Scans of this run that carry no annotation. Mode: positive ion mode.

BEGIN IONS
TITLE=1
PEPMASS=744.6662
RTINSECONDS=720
131.086 227
187.076 423
205.086 631
223.097 287
226.952 282
233.081 655
251.092 999
269.102 368
469.924 218
575.356 300
687.480 613
688.482 243
709.377 568
742.520 574
END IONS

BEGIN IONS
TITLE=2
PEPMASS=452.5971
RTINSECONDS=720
227.946 701
228.268 999
351.292 596
381.330 671
382.979 656
383.197 730
384.175 686
385.174 566
393.206 582
413.274 462
415.304 865
450.296 537
450.452 656
END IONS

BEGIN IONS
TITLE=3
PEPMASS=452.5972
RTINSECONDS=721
141.127 621
171.009 567
195.180 513
216.931 716
228.262 648
252.869 580
253.062 513
267.143 567
289.086 540
303.120 553
382.041 689
382.296 999
450.153 580
450.379 513
END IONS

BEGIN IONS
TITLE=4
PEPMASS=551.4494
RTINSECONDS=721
129.988 146
158.967 164
227.091 155
254.297 152
298.323 149
361.249 155
425.230 181
464.522 184
481.262 330
482.264 190
492.542 158
508.543 999
509.549 242
549.325 196
END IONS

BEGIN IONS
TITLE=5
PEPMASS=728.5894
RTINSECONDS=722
123.041 500
167.067 500
205.096 624
226.950 816
250.148 749
266.155 500
325.108 500
403.140 557
685.439 999
686.430 548
686.478 605
726.451 672
726.582 749
728.588 596
END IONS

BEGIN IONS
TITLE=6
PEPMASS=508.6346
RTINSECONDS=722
218.925 323
256.265 964
257.266 470
272.164 288
284.294 999
285.299 335
305.984 358
352.355 282
389.167 300
406.923 282
438.239 476
469.320 406
488.350 276
499.725 329
END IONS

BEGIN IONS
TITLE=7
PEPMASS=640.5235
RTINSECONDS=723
108.080 463
109.098 404
136.109 558
243.943 360
248.013 375
266.960 352
283.262 999
311.301 375
497.273 639
569.301 587
570.314 419
607.871 404
637.908 419
638.607 441
END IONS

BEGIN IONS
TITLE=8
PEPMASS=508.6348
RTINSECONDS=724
127.033 179
227.133 207
241.273 165
256.264 999
270.315 193
284.296 558
331.058 165
336.964 186
373.206 162
437.231 169
441.284 169
463.382 162
470.295 172
506.577 234
END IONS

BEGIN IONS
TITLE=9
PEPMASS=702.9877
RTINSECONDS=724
158.964 216
226.951 748
286.318 99
294.937 123
300.965 105
322.866 105
362.929 263
429.184 114
430.914 999
431.913 126
498.902 270
699.418 149
700.685 114
701.386 104
END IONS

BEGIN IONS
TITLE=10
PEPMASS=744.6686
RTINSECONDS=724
129.985 225
226.952 486
251.090 999
269.104 246
308.150 380
351.102 282
460.273 329
572.398 311
575.344 276
635.369 311
684.506 290
687.484 311
709.381 412
742.444 246
END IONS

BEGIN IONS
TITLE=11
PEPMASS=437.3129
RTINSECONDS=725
149.028 626
165.095 611
172.112 582
227.973 671
265.133 567
301.207 656
302.981 626
321.876 537
349.181 686
371.154 969
434.284 999
435.214 477
435.302 984
END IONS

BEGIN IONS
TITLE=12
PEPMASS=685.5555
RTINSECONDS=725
158.968 81
177.054 74
178.979 66
206.060 68
225.077 72
226.949 153
270.994 73
429.123 67
463.027 61
496.272 65
498.887 65
639.504 62
683.433 999
685.550 79
END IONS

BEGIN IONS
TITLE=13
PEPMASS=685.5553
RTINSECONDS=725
158.967 64
225.046 72
226.085 69
243.939 64
265.964 82
326.977 72
430.912 91
467.333 133
496.268 94
497.275 68
586.821 75
619.441 82
683.304 119
683.434 999
END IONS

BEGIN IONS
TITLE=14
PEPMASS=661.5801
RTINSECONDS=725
158.965 189
179.072 257
197.087 321
207.064 245
225.075 673
226.080 301
226.953 390
265.970 194
325.089 278
437.217 415
549.339 999
550.335 247
551.338 329
601.454 201
END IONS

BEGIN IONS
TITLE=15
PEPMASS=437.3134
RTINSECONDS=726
139.113 314
212.236 419
217.052 306
232.982 322
250.991 322
287.131 330
311.010 403
315.108 330
372.169 282
403.252 298
434.295 306
434.349 580
435.215 999
435.294 322
END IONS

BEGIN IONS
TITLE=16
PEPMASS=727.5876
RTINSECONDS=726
662.466 41
685.437 999
686.439 517
687.443 136
END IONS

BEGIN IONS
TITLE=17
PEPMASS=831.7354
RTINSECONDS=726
158.963 308
173.080 999
216.932 293
226.951 512
277.107 383
352.907 298
447.889 368
592.852 278
692.828 288
719.458 432
720.514 582
770.540 308
828.529 288
829.557 358
END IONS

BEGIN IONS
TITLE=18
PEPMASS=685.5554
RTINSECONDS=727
225.075 167
226.950 172
362.918 155
683.435 999
683.508 120
END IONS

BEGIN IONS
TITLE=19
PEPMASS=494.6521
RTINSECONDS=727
158.962 568
203.129 294
226.953 999
240.273 308
242.281 507
243.291 393
269.137 564
270.321 810
271.322 270
294.942 279
381.260 374
455.311 336
456.316 313
492.297 303
END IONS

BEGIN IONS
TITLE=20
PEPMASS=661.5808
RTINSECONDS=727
151.076 208
179.072 494
225.078 448
377.191 329
383.139 333
437.217 238
438.222 185
439.204 498
440.200 235
495.270 600
496.264 185
549.338 999
550.338 331
551.336 274
END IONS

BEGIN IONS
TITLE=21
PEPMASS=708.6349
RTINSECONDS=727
226.952 61
439.203 330
440.211 64
495.266 999
496.270 225
497.274 102
551.328 497
552.332 149
553.335 61
607.389 207
608.395 85
663.454 644
664.458 335
665.460 59
END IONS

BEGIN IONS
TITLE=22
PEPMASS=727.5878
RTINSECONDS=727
685.437 999
686.439 512
687.442 142
END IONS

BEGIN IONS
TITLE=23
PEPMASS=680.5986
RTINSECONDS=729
383.138 66
439.205 282
495.265 999
496.268 429
551.332 327
552.337 125
553.338 96
607.391 168
608.393 75
663.454 934
664.458 525
665.459 153
677.482 78
678.446 89
END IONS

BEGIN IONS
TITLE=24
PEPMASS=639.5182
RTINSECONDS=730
122.097 694
158.964 735
218.112 777
226.953 902
243.090 721
298.984 721
362.926 707
379.941 749
391.914 819
524.847 694
569.310 999
635.677 777
636.439 707
637.388 930
END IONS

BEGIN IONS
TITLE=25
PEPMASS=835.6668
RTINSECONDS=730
171.064 97
173.078 999
174.084 93
175.082 71
175.127 65
226.951 412
294.934 68
362.924 102
430.918 129
566.893 86
685.434 67
702.864 86
831.594 113
833.606 107
END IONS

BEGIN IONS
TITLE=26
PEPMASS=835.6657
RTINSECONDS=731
158.965 61
173.079 999
174.082 121
175.126 56
226.952 354
362.929 109
430.913 85
566.887 87
634.879 65
771.475 52
831.587 155
832.603 99
833.539 67
833.594 80
END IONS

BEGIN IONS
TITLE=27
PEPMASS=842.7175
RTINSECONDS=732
158.965 519
183.056 238
200.953 350
226.953 999
294.942 271
300.159 463
346.162 635
362.924 370
430.911 880
566.888 575
605.898 331
704.868 238
783.570 446
842.707 453
END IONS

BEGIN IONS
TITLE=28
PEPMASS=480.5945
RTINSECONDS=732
107.976 303
175.996 310
201.074 310
217.106 266
228.228 348
239.951 303
243.937 284
256.264 999
284.321 297
344.223 272
411.125 303
441.297 708
444.299 297
478.773 348
END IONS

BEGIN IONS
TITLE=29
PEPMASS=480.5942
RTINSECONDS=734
158.962 270
162.062 302
165.052 320
209.049 327
229.236 339
238.252 302
243.943 314
248.210 277
256.262 528
302.980 289
395.125 277
441.296 999
442.301 660
478.313 446
END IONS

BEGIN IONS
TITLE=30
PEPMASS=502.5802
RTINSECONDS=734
99.038 471
184.888 576
226.951 918
233.914 463
353.895 479
430.908 699
433.199 658
437.237 585
438.253 641
459.125 430
460.221 422
500.390 463
500.521 999
500.812 414
END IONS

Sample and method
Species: Cyanobacteria
Mass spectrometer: maXis
Preparation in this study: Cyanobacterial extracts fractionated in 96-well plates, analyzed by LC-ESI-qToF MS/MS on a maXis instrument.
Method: LC-ESI-qToF MS/MS, maXis
Dataset: Cyanobacteria
MassIVE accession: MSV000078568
